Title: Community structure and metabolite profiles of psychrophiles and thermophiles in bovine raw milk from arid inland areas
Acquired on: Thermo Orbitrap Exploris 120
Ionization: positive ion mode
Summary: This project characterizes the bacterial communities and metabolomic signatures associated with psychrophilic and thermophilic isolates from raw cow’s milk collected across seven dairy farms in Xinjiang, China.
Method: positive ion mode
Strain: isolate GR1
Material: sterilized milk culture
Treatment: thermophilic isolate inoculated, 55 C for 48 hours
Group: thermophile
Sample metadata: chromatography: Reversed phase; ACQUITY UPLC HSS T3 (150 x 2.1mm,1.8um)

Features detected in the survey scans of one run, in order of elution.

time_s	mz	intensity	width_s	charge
52	271.526	4.6e4	3	-
52	185.092	4.5e4	3	-
52	115.039	4.0e4	7	-
52	238.144	3.8e4	3	-
53	293.192	2.6e5	3	2
53	130.087	2.5e5	3	-
53	256.851	2.4e5	3	3
53	394.135	2.3e5	3	-
53	156.139	1.6e5	2	-
53	166.098	1.3e5	3	-
53	165.114	1.2e5	2	-
53	294.864	1.0e5	5	-
53	384.773	9.7e4	2	-
53	358.114	6.6e4	2	-
53	172.170	6.4e4	3	-
53	156.066	4.5e4	2	-
53	160.972	4.2e4	3	-
53	295.853	4.2e4	4	-
53	290.190	4.0e4	1	-
53	173.981	2.1e5	15	-
53	141.984	9.2e4	13	-
53	203.976	8.4e4	4	-
53	252.160	7.4e4	7	-
53	300.200	5.1e4	5	-
53	205.999	5.0e4	2	-
53	125.964	4.6e4	3	-
53	100.076	4.2e4	8	-
53	140.971	3.8e4	13	-
53	184.986	2.7e5	39	-
53	214.004	2.5e5	11	-
53	293.856	1.3e5	3	-
53	346.223	1.3e5	7	-
53	133.927	1.2e5	4	-
53	186.993	9.7e4	11	-
53	308.879	5.9e4	3	-
53	125.071	5.2e4	10	-
53	288.920	4.5e4	2	-
53	110.542	4.5e4	5	-
53	163.966	4.4e4	17	-
54	170.982	3.7e5	15	1
54	303.885	2.2e5	3	-
54	149.956	9.1e4	4	-
54	275.889	7.8e4	3	-
54	173.977	6.3e4	5	-
54	278.891	6.2e4	5	-
54	177.958	5.8e4	15	-
54	188.993	4.6e4	4	-
54	271.179	4.4e4	4	-
54	116.972	4.2e4	2	-
54	339.346	4.0e4	11	-
54	318.908	4.0e4	9	-
54	236.958	3.9e4	13	-
54	112.018	2.9e5	3	-
54	128.951	2.8e5	3	-
54	169.978	1.9e5	19	-
54	224.949	1.0e5	14	-
54	131.951	8.8e4	14	-
54	195.969	8.7e4	14	-
54	149.961	6.0e4	16	-
54	174.982	4.9e4	5	-
54	102.536	4.2e4	8	-
54	265.904	3.9e4	3	-
54	155.004	3.8e4	7	-
54	100.014	1.1e5	34	-
54	236.129	7.3e4	5	-
54	124.976	5.5e4	5	-
54	185.115	3.9e4	7	-
54	145.990	1.5e5	9	-
54	217.105	7.1e4	4	-
54	124.956	6.2e4	18	-
54	111.519	5.1e4	13	-
54	289.905	4.0e4	3	-
55	127.980	3.6e5	10	-
55	192.139	1.7e5	4	1
55	151.097	9.0e4	4	-
55	162.949	5.7e4	5	-
55	135.992	5.2e4	18	-
55	128.951	2.7e5	13	-
55	169.006	7.4e4	7	-
55	128.987	5.8e4	9	-
56	140.988	6.5e4	9	-
56	184.003	3.2e5	7	1
56	160.987	2.0e5	7	-
56	201.977	1.7e5	8	-
56	142.992	7.9e4	11	-
56	189.968	5.1e4	3	-
56	158.949	8.0e4	4	-
56	102.013	5.5e4	3	-
57	199.976	2.5e5	5	-
57	142.977	2.1e5	7	-
57	176.960	8.1e4	4	-
57	119.528	4.0e4	9	-
57	139.018	4.8e4	10	-
57	210.010	4.2e4	7	-
57	140.996	1.9e5	13	-
57	168.983	1.6e5	11	-
57	203.971	5.4e4	4	-
57	111.522	7.1e4	12	-
57	105.520	5.2e4	8	-
58	101.509	9.4e4	36	-
